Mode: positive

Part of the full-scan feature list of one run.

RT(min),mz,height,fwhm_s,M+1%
8.33,241.887,1.3e1,4,-
8.36,141.963,4.5e1,5,-
8.36,100.510,2.1e1,3,-
8.36,113.013,1.0e1,5,-
8.40,156.972,1.6e1,10,-
8.41,141.958,4.2e1,5,-
8.41,145.928,1.2e1,6,-
8.42,159.969,1.6e1,4,-
8.46,112.014,3.8e1,5,-
8.47,241.891,1.9e1,10,-
8.48,154.991,2.0e1,5,-
8.48,102.029,1.3e1,3,-
8.48,258.894,1.0e1,6,-
8.48,485.290,1.0e1,7,-
8.49,158.002,1.1e1,5,-
8.52,111.982,2.4e1,5,-
8.53,141.963,4.6e1,5,-
8.54,265.107,1.8e1,3,-
8.55,182.978,1.5e1,4,-
8.55,156.971,1.2e1,4,-
8.56,111.519,1.7e1,10,-
8.56,143.961,1.6e1,13,-
8.57,141.959,4.5e1,4,-
8.57,467.272,1.9e1,11,-
8.58,184.987,1.7e1,6,-
8.58,114.968,1.5e1,6,-
8.63,154.992,2.3e1,3,-
8.63,169.982,1.9e1,3,-
8.63,139.992,1.7e1,5,-
8.64,158.005,1.3e1,5,-
8.67,112.961,1.5e1,11,-
8.69,186.960,5.1e1,24,-
8.69,115.967,2.0e1,8,-
8.69,171.994,1.5e1,11,-
8.70,265.110,1.9e1,6,-
8.72,114.967,1.1e1,5,-
8.74,449.261,1.3e1,9,-
8.75,241.881,1.6e1,7,-
8.76,141.960,4.3e1,8,-
8.76,139.993,1.9e1,6,-
8.76,154.988,1.6e1,5,-
8.78,111.520,2.1e1,14,-
8.79,130.007,1.1e1,6,-
8.80,337.276,1.2e1,5,-
8.83,171.995,1.5e1,7,-
8.84,169.981,1.8e1,10,-
8.86,141.962,5.1e1,7,-
8.86,113.016,1.2e1,6,-
8.87,139.987,2.8e1,13,-
8.87,182.987,1.3e1,2,-
8.88,467.275,2.1e1,4,-
8.89,313.274,1.1e1,7,-
8.90,141.960,4.4e1,3,-
8.93,114.973,1.1e1,4,-
8.96,186.960,5.4e1,4,-
8.96,113.016,1.0e1,12,-
8.97,186.957,4.4e1,7,-
8.97,171.997,1.2e1,4,-
8.97,507.277,1.0e1,3,-
8.98,141.961,4.9e1,11,-
9.00,158.001,1.2e1,5,-
9.01,159.966,1.4e1,5,-
9.02,114.972,1.4e1,3,-
9.02,184.992,1.2e1,2,-
9.03,154.995,1.9e1,4,-
9.03,143.959,1.3e1,7,-
9.05,467.283,2.0e1,7,-
9.06,111.518,1.8e1,8,-
9.07,169.980,2.1e1,14,-
9.08,128.953,5.4e1,13,-
9.08,425.132,3.0e1,3,-
9.08,159.970,1.6e1,6,-
9.08,184.973,1.0e1,3,-
9.09,171.996,1.4e1,7,-
9.09,114.967,1.2e1,4,-
9.10,467.257,3.1e1,5,-
9.10,369.171,2.9e1,5,-
9.10,241.887,1.5e1,6,-
9.11,263.095,1.2e1,6,-
9.11,828.263,1.0e1,3,-
9.12,466.223,5.4e1,6,-
9.12,486.093,3.7e1,9,-
9.12,488.263,2.4e1,4,-
9.12,790.382,3.4e1,8,53
9.12,366.030,1.7e1,3,-
9.12,235.021,1.1e1,3,-
9.13,796.346,4.2e1,6,-
9.13,281.101,4.0e1,7,-
9.13,111.984,2.4e1,8,-
9.13,268.130,1.1e1,4,-
9.14,369.176,2.5e1,5,-
9.14,449.262,1.7e1,8,-
9.14,147.069,1.4e1,5,-
9.15,487.105,2.3e1,4,-
9.16,169.984,1.4e1,5,-
9.17,419.224,4.7e1,6,-
9.17,826.276,1.2e1,6,-
9.18,796.328,2.4e1,3,-
9.18,130.005,1.1e1,5,-
9.19,186.963,4.2e1,4,-
9.19,111.518,1.6e1,10,-
9.19,417.240,1.4e1,6,-
9.20,112.517,1.1e1,8,-
9.21,128.951,4.8e1,4,-
9.22,241.885,1.4e1,2,-
9.25,158.008,1.6e1,7,-
9.26,186.960,4.7e1,23,-
9.28,117.965,1.0e1,8,-
9.29,141.960,4.9e1,16,-
9.29,115.966,2.5e1,36,-
9.29,449.264,1.3e1,6,-
9.31,145.939,1.2e1,5,-
9.32,139.990,2.4e1,10,-
9.32,154.993,1.9e1,17,-
9.32,143.962,1.7e1,8,-
9.33,111.984,2.5e1,13,-
9.34,275.199,1.0e1,4,-
9.37,112.959,1.1e1,7,-
9.38,130.968,5.3e1,42,-
9.38,169.978,1.7e1,7,-
9.39,113.015,1.2e1,7,-
9.40,111.519,1.6e1,6,-
9.40,128.952,5.3e1,33,-
9.40,112.966,1.4e1,6,-
9.41,158.006,1.1e1,4,-
9.45,114.971,1.3e1,7,-
9.45,243.889,1.1e1,9,-
9.47,258.896,1.2e1,4,-
9.47,112.516,1.0e1,3,-
9.48,128.954,5.0e1,6,-
9.48,156.970,1.3e1,5,-
9.49,159.964,1.6e1,4,-
9.50,111.982,2.7e1,4,-
9.50,145.933,1.3e1,12,-
9.51,241.884,1.2e1,5,-
9.51,117.961,1.1e1,4,-
9.52,111.519,1.7e1,6,-
9.53,139.987,2.3e1,7,-
9.53,337.274,1.0e1,4,-
9.54,153.986,1.0e1,5,-
9.56,154.995,2.2e1,5,-
9.56,159.969,1.7e1,4,-
9.56,158.009,1.2e1,5,-
9.58,186.957,4.6e1,17,-
9.58,169.976,1.4e1,3,-
9.60,143.963,1.5e1,11,-
9.62,182.987,1.3e1,7,-
9.65,169.976,1.7e1,7,-
9.66,141.962,4.9e1,8,-
9.67,114.970,1.2e1,4,-
9.67,143.958,1.4e1,4,-
9.71,157.999,1.5e1,5,-
9.72,154.993,1.4e1,3,-
9.74,140.997,1.0e1,7,-
9.75,143.962,1.8e1,3,-
9.75,111.987,1.8e1,4,-
9.75,112.961,1.8e1,5,-
9.76,128.954,4.5e1,6,-
9.77,141.958,3.6e1,3,-
9.78,337.275,1.3e1,3,-
9.78,145.933,1.2e1,2,-
9.78,169.982,1.2e1,3,-
9.78,182.978,1.1e1,3,-
9.79,241.891,1.6e1,4,-
9.81,112.965,1.3e1,3,-
9.82,186.961,4.5e1,13,-
9.83,139.992,2.6e1,5,-
9.85,130.970,4.4e1,11,-
9.85,113.017,1.2e1,5,-
9.87,158.010,1.2e1,5,-
9.88,184.983,1.9e1,4,-
9.88,169.981,1.5e1,4,-
9.88,171.997,1.5e1,3,-
9.89,183.085,2.9e1,4,-
9.89,112.516,1.4e1,10,-
9.89,110.018,3.4e1,56,-
9.89,183.080,2.8e1,7,-
9.89,241.884,1.7e1,6,-
9.90,182.983,2.3e1,4,-
9.91,111.983,2.0e1,15,-
9.93,143.962,2.4e1,15,-
9.95,128.952,4.4e1,23,-
9.98,139.991,2.5e1,11,-
9.98,184.980,1.6e1,4,-
9.99,186.957,4.3e1,4,-
9.99,112.958,1.1e1,3,-
10.02,140.990,1.1e1,4,-
10.05,437.193,1.4e1,3,-
10.05,169.977,1.6e1,4,-
10.07,415.213,5.0e1,6,-
10.07,154.987,1.7e1,7,-
10.08,446.255,2.2e1,3,-
10.09,112.960,1.5e1,8,-
10.11,130.967,4.4e1,14,-
10.11,100.508,2.8e1,55,-
10.11,156.973,1.3e1,4,-
10.13,241.887,1.8e1,7,-
10.15,141.960,4.7e1,16,-
10.15,154.992,1.7e1,3,-
10.16,186.961,3.6e1,18,-
10.16,346.295,2.5e1,5,-
10.16,117.963,1.5e1,13,-
10.16,139.988,3.4e1,4,-
10.16,111.984,2.1e1,12,-
10.16,111.520,1.6e1,4,-
10.17,115.965,2.1e1,13,-
10.20,145.933,1.2e1,3,-
10.22,110.018,3.1e1,5,-
10.23,111.520,1.8e1,8,-
10.23,159.968,1.4e1,6,-
10.25,130.969,3.8e1,20,-
10.26,346.291,3.6e1,4,-
10.28,140.997,1.1e1,6,-
10.29,615.295,1.8e1,4,-
10.29,145.933,1.3e1,3,-
10.29,285.123,1.1e1,4,-
10.30,732.303,3.7e1,6,-
10.30,704.332,2.4e1,4,71
10.30,366.647,1.9e1,7,-
10.30,358.162,1.4e1,5,-
10.30,112.956,1.1e1,3,-
10.31,368.143,4.5e1,7,25
10.31,360.316,3.5e1,6,-
10.31,706.320,3.0e1,5,-
10.31,715.304,1.2e1,3,-
10.32,515.316,3.0e1,8,43
10.32,569.246,2.7e1,5,49
10.32,705.833,1.8e1,4,-
10.32,135.122,1.2e1,5,-
10.32,734.308,1.2e1,4,-
10.33,677.369,3.7e1,7,-
10.33,367.649,3.3e1,3,-
10.33,309.207,1.1e1,5,-
10.35,615.304,1.4e1,4,-
10.36,115.962,1.9e1,4,-
10.36,184.988,1.8e1,6,-
10.36,381.266,1.7e1,8,-
10.36,243.207,1.7e1,4,-
10.37,731.293,4.9e1,3,-
10.37,366.143,3.1e1,4,-
10.37,474.250,1.8e1,3,-
10.37,101.072,1.1e1,2,-
10.38,112.517,1.2e1,17,-
10.38,661.358,1.1e1,4,-
10.38,128.952,4.1e1,23,-
10.39,115.966,2.7e1,19,-
10.39,111.519,1.9e1,8,-
10.40,154.993,1.6e1,7,-
10.41,241.886,1.3e1,5,-
10.42,171.996,1.1e1,8,-
10.43,141.986,1.6e1,6,-
10.44,101.069,1.0e1,4,-
10.44,113.014,1.8e1,4,-
10.44,159.971,1.0e1,7,-
10.44,158.001,1.0e1,5,-
10.47,540.301,2.2e1,4,-
10.48,186.961,4.1e1,7,-
10.49,521.267,2.4e1,6,-
10.49,184.987,2.1e1,14,-
10.49,111.984,1.7e1,8,-
10.49,412.211,1.3e1,4,-
10.49,169.984,1.2e1,6,-
10.51,128.954,3.4e1,6,-
10.54,111.986,1.6e1,5,-
10.55,154.990,2.1e1,3,-
10.56,367.647,2.7e1,7,-
10.56,569.245,1.9e1,3,-
10.57,659.366,3.5e1,7,-
10.57,143.961,1.7e1,7,-
10.57,633.281,1.4e1,3,-
10.58,243.211,2.8e1,6,-
10.58,733.283,2.5e1,6,-
10.58,293.209,1.4e1,6,-
10.59,515.325,3.9e1,6,-
10.59,368.147,2.9e1,8,67
10.59,366.149,2.5e1,5,36
10.59,617.266,2.3e1,7,-
10.59,704.836,1.7e1,6,-
10.59,182.973,1.5e1,5,-
10.60,186.958,3.9e1,7,-
10.60,112.517,1.2e1,8,-
10.60,285.118,1.2e1,6,58
10.61,596.293,1.1e1,5,-
10.62,367.144,5.4e1,5,-
10.62,368.141,2.5e1,4,-
10.62,111.522,2.0e1,6,-
10.62,140.996,1.5e1,12,-
10.63,111.981,2.0e1,5,-
10.64,128.953,3.3e1,5,-
10.64,516.323,1.2e1,2,-
10.69,130.968,3.1e1,26,-
10.69,617.252,2.0e1,3,-
10.69,618.266,1.2e1,7,-
10.70,492.273,3.7e1,7,-
10.70,128.951,3.2e1,4,-
10.70,412.206,1.8e1,4,-
10.71,477.286,5.4e1,4,-
10.71,113.018,1.3e1,4,-
10.74,186.956,3.2e1,4,-
10.77,158.004,1.3e1,7,-
10.77,115.967,1.8e1,6,-
10.78,141.964,5.3e1,9,-
10.79,111.519,2.4e1,22,-
10.80,520.272,4.9e1,6,-
10.80,521.262,2.4e1,4,-
10.80,182.991,1.0e1,4,-
10.82,186.960,3.5e1,5,-
10.82,243.888,1.2e1,6,-
10.82,117.962,1.1e1,4,-
10.83,111.985,1.9e1,13,-
10.84,130.966,2.9e1,13,-
10.84,115.963,2.4e1,19,-
10.84,158.007,1.5e1,5,-
10.85,184.984,2.0e1,3,-
10.85,112.517,1.5e1,6,-
10.86,140.995,2.0e1,7,-
10.86,113.019,1.6e1,6,-
10.87,111.983,2.0e1,3,-
10.87,154.995,1.8e1,5,-
10.91,143.961,2.1e1,18,-
10.93,184.987,2.4e1,8,-
10.95,186.960,3.7e1,6,-
10.95,577.272,3.4e1,5,-
10.96,333.130,1.3e1,6,-
10.97,154.990,2.5e1,3,-
10.97,259.211,1.3e1,4,-
10.99,141.963,4.7e1,12,-
10.99,186.964,3.3e1,4,-
10.99,351.145,1.5e1,7,-
10.99,111.987,1.2e1,3,-
11.00,348.137,1.4e1,5,-
11.01,111.520,2.4e1,26,-
11.04,112.519,1.4e1,12,-
11.06,141.960,4.4e1,6,-
11.08,115.966,2.6e1,6,-
11.10,281.089,1.0e1,5,-
11.12,558.166,3.0e1,7,-
11.12,776.422,1.2e1,2,-
11.12,117.957,1.0e1,6,-
11.13,259.207,1.6e1,3,-
11.14,300.976,1.4e1,4,-
11.15,111.983,1.7e1,14,-
11.15,469.125,1.0e1,4,-
11.15,165.989,1.0e1,7,-
11.15,469.231,3.8e1,10,-
11.15,506.256,2.0e1,9,-
11.15,154.995,1.8e1,6,-
11.16,561.178,1.7e1,3,-
11.16,169.979,1.3e1,2,-
11.17,241.887,1.4e1,4,-
11.18,186.956,3.0e1,4,-
11.18,112.958,1.1e1,4,-
11.19,130.967,2.5e1,33,-
11.20,559.173,1.8e1,2,-
11.20,494.327,1.6e1,2,-
11.20,140.998,1.1e1,3,-
11.20,141.963,4.4e1,10,-
11.20,337.275,4.0e1,8,-
11.20,291.199,1.7e1,4,-
11.20,112.518,1.5e1,6,-
11.20,117.964,1.4e1,13,-
11.21,159.971,1.0e1,5,-
11.22,110.018,3.1e1,55,-
11.26,412.213,2.7e1,7,-
11.26,110.016,2.5e1,4,-
11.27,637.200,3.3e1,10,-
11.27,143.963,2.1e1,8,-
11.27,602.259,1.7e1,7,-
11.28,542.321,4.3e1,6,-
11.28,636.197,2.2e1,4,-
11.28,622.255,1.3e1,5,-
11.29,632.196,3.7e1,7,-
11.29,154.991,1.4e1,7,-
11.30,601.266,4.8e1,10,-
11.30,634.200,2.3e1,3,-
11.31,561.265,3.3e1,4,-
11.31,110.018,2.8e1,20,-
11.31,596.315,2.1e1,5,-
11.31,453.245,1.1e1,5,-
11.32,241.882,1.5e1,4,-
11.33,497.310,4.9e1,6,-
11.33,261.223,2.5e1,4,-
11.35,532.356,2.4e1,5,-
11.35,140.998,2.0e1,6,-
11.35,544.268,1.0e1,8,-
11.37,568.229,1.7e1,3,-
11.37,532.348,1.7e1,5,-
11.37,145.951,1.3e1,5,-
11.37,635.197,3.2e1,3,-
11.37,498.320,1.4e1,2,-
11.37,581.287,1.1e1,3,-
11.38,523.289,5.2e1,9,-
11.38,128.953,3.6e1,26,-
11.41,241.889,1.5e1,5,-
11.41,159.969,1.1e1,4,-
11.42,100.011,1.2e1,14,-
11.43,101.073,1.3e1,4,-
11.43,775.429,1.2e1,5,-
11.44,505.257,4.2e1,4,-
11.44,111.521,2.5e1,11,-
